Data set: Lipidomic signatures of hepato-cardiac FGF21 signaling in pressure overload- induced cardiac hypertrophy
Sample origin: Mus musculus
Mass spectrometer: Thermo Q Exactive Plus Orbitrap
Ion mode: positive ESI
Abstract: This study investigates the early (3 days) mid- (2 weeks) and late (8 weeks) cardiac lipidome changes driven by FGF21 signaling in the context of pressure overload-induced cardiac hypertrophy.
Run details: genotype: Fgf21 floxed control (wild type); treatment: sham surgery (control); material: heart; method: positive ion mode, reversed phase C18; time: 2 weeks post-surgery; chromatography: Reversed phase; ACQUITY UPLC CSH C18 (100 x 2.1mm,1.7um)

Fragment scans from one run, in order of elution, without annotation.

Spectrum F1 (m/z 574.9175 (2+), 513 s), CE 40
- LARGE [> 25 %]: 81.0703, 84.0814, 102.0918, 123.1170, 202.1072, 216.1220, 311.2932, 368.3515, 574.9171
- SMALL [≤ 25 %]: 89.0601, 95.0858, 99.0443, 115.0392, 145.0494, 159.0648, 223.2165, 258.4112, 280.0678, 284.1825, 394.8405, 467.8586, 699.4031

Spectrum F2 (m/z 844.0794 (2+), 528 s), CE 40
- LARGE [> 25 %]: 123.1170, 184.0730, 202.1074, 216.1228, 283.2618, 340.3197, 844.0756
- SMALL [≤ 25 %]: 124.9989, 145.0494, 159.0648, 166.1589, 284.1851, 285.1803, 298.2011, 324.2169, 341.3232, 533.3328, 595.4380, 595.9316, 737.5310, 1266.7612, 1389.9623

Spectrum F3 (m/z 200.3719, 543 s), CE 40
- LARGE [> 25 %]: 74.0971, 123.0809, 125.1528, 179.0135, 180.1222

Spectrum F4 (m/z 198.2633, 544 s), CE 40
- LARGE [> 25 %]: 72.9354, 83.0857, 116.0097, 123.0808

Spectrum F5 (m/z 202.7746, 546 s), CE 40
- LARGE [> 25 %]: 75.0570, 80.1526, 81.7445, 122.4859

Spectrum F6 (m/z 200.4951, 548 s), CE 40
- LARGE [> 25 %]: 50.4025, 57.8303, 61.8195, 64.7904, 78.3423, 80.6997, 81.6184, 96.5877, 110.2749

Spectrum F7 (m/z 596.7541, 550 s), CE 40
- LARGE [> 25 %]: 54.6293, 96.5805, 99.6730, 212.4504, 233.0772, 498.2183, 507.4596

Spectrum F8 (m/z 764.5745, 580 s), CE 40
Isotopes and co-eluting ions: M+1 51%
- LARGE [> 25 %]: 102.1281
- SMALL [≤ 25 %]: 60.0816

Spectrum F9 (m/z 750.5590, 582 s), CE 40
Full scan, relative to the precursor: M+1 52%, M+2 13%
- LARGE [> 25 %]: 88.1126

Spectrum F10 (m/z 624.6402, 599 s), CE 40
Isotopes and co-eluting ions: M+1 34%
- LARGE [> 25 %]: 88.1125
- SMALL [≤ 25 %]: 148.8660, 176.7996, 213.1921

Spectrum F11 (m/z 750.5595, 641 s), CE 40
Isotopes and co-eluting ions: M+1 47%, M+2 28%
- LARGE [> 25 %]: 88.1126
- SMALL [≤ 25 %]: 184.0733

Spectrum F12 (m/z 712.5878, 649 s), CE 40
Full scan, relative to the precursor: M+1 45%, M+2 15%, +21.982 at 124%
- LARGE [> 25 %]: 61.9868, 88.1125, 89.1082, 104.0512, 447.1469, 644.4748

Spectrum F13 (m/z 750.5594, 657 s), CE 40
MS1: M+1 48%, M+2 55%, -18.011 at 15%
- LARGE [> 25 %]: 88.1125

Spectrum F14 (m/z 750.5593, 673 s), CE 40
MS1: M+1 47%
- LARGE [> 25 %]: 88.1125

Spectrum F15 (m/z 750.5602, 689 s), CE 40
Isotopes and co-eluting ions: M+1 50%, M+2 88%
- LARGE [> 25 %]: 88.1125

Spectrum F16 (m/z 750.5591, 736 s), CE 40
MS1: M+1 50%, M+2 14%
- LARGE [> 25 %]: 88.1125

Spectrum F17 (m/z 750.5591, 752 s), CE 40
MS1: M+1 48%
- LARGE [> 25 %]: 88.1125

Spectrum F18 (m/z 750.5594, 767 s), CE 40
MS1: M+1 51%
- LARGE [> 25 %]: 88.1125

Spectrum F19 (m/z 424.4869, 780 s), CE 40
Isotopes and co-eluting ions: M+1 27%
- LARGE [> 25 %]: 424.4856
- SMALL [≤ 25 %]: 57.0706, 60.0815, 85.1016, 88.1123, 89.0600, 133.0854, 147.8320, 163.1814, 170.9664, 213.7633, 228.2677, 239.1483

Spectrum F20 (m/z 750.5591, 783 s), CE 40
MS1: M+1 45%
- LARGE [> 25 %]: 88.1125

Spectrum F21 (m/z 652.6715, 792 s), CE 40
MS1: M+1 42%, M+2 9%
- LARGE [> 25 %]: 88.1126

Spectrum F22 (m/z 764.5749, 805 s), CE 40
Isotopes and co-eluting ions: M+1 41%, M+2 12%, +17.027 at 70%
- LARGE [> 25 %]: 102.1281
- SMALL [≤ 25 %]: 60.0816

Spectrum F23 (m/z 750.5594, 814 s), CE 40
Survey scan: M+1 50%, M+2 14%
- LARGE [> 25 %]: 88.1126

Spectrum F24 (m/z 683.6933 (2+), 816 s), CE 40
- LARGE [> 25 %]: 103.9926, 110.5874, 137.0382, 145.8488, 162.6694, 252.3476, 264.2683, 265.2719, 299.5410, 377.6496, 402.5181, 408.2214, 429.0891, 578.5780, 622.2224

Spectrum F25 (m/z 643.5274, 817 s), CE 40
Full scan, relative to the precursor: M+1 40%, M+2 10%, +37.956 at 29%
- LARGE [> 25 %]: 643.5242
- SMALL [≤ 25 %]: 55.9618, 57.0706, 59.0612, 69.0706, 83.0741, 88.1126, 102.1281, 177.0141, 179.0660, 222.7816, 317.1392, 600.1019, 622.8411

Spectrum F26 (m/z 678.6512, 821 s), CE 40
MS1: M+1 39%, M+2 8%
- LARGE [> 25 %]: 59.0612
- SMALL [≤ 25 %]: 88.1125

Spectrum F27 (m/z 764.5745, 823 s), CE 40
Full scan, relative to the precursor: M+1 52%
- LARGE [> 25 %]: 102.1280
- SMALL [≤ 25 %]: 60.0816

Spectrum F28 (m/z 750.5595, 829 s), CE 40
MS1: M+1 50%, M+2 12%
- LARGE [> 25 %]: 88.1126

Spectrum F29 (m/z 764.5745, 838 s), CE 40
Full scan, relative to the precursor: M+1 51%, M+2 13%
- LARGE [> 25 %]: 102.1281
- SMALL [≤ 25 %]: 60.0816

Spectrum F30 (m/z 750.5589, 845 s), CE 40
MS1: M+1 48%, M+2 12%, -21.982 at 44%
- LARGE [> 25 %]: 88.1126

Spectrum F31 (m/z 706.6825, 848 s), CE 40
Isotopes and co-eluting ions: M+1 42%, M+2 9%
- LARGE [> 25 %]: 59.0612
- SMALL [≤ 25 %]: 88.1128

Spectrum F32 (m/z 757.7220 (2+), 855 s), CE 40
- LARGE [> 25 %]: 107.2727, 123.6004, 152.1105, 159.8271, 167.3277, 177.9992, 184.0737, 235.6716, 241.8550, 299.0619, 429.0865, 430.8903, 537.6349, 566.5009, 606.6174, 659.9725, 670.6151, 722.6116, 747.8387, 892.2719

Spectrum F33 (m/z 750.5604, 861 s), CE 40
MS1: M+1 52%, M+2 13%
- LARGE [> 25 %]: 88.1126

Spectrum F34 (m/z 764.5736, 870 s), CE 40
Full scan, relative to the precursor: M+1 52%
- LARGE [> 25 %]: 102.1281
- SMALL [≤ 25 %]: 60.0817, 88.1128

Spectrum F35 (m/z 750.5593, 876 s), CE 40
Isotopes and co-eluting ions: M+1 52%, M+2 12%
- LARGE [> 25 %]: 88.1126

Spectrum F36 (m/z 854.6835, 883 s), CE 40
- LARGE [> 25 %]: 60.0816
- SMALL [≤ 25 %]: 81.0705, 88.1125, 235.0967, 236.0984

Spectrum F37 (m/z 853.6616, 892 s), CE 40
- LARGE [> 25 %]: 67.0547, 81.0703, 82.9896, 88.1125, 90.9734, 150.0323, 519.2044, 698.1126

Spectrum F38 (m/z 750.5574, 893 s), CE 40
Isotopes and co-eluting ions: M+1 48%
- LARGE [> 25 %]: 88.1125

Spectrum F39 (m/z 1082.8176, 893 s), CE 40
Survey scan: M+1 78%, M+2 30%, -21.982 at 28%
- LARGE [> 25 %]: 81.0705, 84.0816, 88.1126, 95.0856, 102.0918, 107.9622, 283.2628, 340.3185

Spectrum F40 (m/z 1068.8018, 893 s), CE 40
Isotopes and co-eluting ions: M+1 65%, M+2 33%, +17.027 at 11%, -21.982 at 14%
- LARGE [> 25 %]: 102.1278, 184.0723, 194.8038, 227.9639

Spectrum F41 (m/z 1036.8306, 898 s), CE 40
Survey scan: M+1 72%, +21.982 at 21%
- LARGE [> 25 %]: 88.1125

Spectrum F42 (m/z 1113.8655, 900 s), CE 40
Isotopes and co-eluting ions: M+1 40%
- LARGE [> 25 %]: 88.1125
- SMALL [≤ 25 %]: 89.1157

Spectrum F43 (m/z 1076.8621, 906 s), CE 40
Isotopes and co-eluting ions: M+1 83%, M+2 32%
- LARGE [> 25 %]: 102.1280
- SMALL [≤ 25 %]: 85.1017

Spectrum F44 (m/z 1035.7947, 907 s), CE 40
- LARGE [> 25 %]: 81.0704, 84.0815, 88.1126, 102.0920, 111.1167, 173.1327, 184.8229, 311.2925, 906.8134, 950.5762

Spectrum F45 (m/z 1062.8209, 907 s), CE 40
- LARGE [> 25 %]: 88.1125

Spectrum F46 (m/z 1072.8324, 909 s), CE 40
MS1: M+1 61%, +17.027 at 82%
- LARGE [> 25 %]: 88.1125, 102.1277, 184.0735, 397.1020, 675.1703, 824.0777, 1029.4183

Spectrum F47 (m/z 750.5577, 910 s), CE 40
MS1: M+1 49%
- LARGE [> 25 %]: 88.1126

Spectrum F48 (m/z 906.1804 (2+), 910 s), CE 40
- LARGE [> 25 %]: 145.0493, 202.1071, 283.2625, 340.3203, 906.1732
- SMALL [≤ 25 %]: 128.1070, 166.1589, 228.1226, 284.1851, 284.2660, 285.1810, 324.2161, 341.3235, 366.3358, 453.8416, 595.4327, 595.9330, 623.4999, 1106.7758, 1107.7773, 1389.9656, 1390.9642

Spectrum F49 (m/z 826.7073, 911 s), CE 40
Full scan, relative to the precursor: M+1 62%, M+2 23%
- LARGE [> 25 %]: 60.0816, 67.0549, 81.0705, 83.0497, 84.0811, 88.1126, 95.0860, 102.1281, 109.1018, 123.1170, 184.0751, 185.0810, 206.2197, 260.1208, 299.3503, 320.1861, 330.3238, 412.2067, 441.3184, 549.4513, 563.7253, 663.6351

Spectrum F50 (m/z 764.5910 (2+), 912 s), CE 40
- LARGE [> 25 %]: 123.1169, 145.0493, 202.1070, 283.2625, 340.3202, 764.5903
- SMALL [≤ 25 %]: 128.1070, 203.1107, 284.1850, 284.2661, 285.1814, 324.2156, 341.3236, 366.3345, 453.8413, 454.3427, 623.4991, 624.5037, 823.6022, 824.6042, 1106.7770, 1107.7826

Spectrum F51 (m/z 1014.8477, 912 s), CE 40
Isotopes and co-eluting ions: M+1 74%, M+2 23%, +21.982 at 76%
- LARGE [> 25 %]: 88.1126
- SMALL [≤ 25 %]: 102.1283

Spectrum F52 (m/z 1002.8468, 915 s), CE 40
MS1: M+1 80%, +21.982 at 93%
- LARGE [> 25 %]: 102.1281
- SMALL [≤ 25 %]: 85.1017

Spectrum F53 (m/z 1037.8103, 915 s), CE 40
- LARGE [> 25 %]: 74.0969, 88.1126, 102.1280, 141.1718, 144.9041, 174.0605, 448.7415, 685.3155, 833.2273, 939.0104

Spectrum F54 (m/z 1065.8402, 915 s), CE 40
- LARGE [> 25 %]: 88.1126
- SMALL [≤ 25 %]: 89.1158

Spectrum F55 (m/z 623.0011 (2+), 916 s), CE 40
- LARGE [> 25 %]: 102.0917, 283.2627, 340.3204, 623.0015
- SMALL [≤ 25 %]: 91.0546, 93.0703, 95.0861, 99.0442, 105.0699, 109.1015, 123.1169, 128.1070, 145.0495, 202.1072, 284.1852, 284.2658, 337.2729, 341.3232, 366.3364, 540.4238, 823.6023, 824.6038

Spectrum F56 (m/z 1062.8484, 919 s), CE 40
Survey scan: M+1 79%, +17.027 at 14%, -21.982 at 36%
- LARGE [> 25 %]: 88.1126, 102.1279, 312.8189, 347.3862

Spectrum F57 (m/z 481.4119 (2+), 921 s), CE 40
- LARGE [> 25 %]: 81.0705, 102.0917, 123.1169, 283.2626, 340.3204, 481.4111
- SMALL [≤ 25 %]: 67.0551, 69.0706, 71.0863, 83.0860, 84.0813, 85.1015, 95.0860, 128.1070, 284.2656, 341.3236, 353.2924, 366.3370, 540.4254, 541.4271, 662.5332, 679.5585

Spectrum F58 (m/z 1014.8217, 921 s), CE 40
- LARGE [> 25 %]: 88.1126

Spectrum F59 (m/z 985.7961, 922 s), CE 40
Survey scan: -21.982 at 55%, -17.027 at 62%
- LARGE [> 25 %]: 79.0549, 81.0706, 88.1124, 91.0545, 93.0703, 533.5259

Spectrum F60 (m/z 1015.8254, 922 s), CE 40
- LARGE [> 25 %]: 88.1126
- SMALL [≤ 25 %]: 89.1157

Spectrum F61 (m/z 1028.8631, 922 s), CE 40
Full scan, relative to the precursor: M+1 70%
- LARGE [> 25 %]: 102.1281
- SMALL [≤ 25 %]: 74.0971, 85.1018, 184.0731

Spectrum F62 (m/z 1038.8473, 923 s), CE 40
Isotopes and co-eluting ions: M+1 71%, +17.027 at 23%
- LARGE [> 25 %]: 88.1126

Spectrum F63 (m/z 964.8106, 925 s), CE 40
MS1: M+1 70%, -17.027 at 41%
- LARGE [> 25 %]: 85.1018, 88.1126, 102.1281
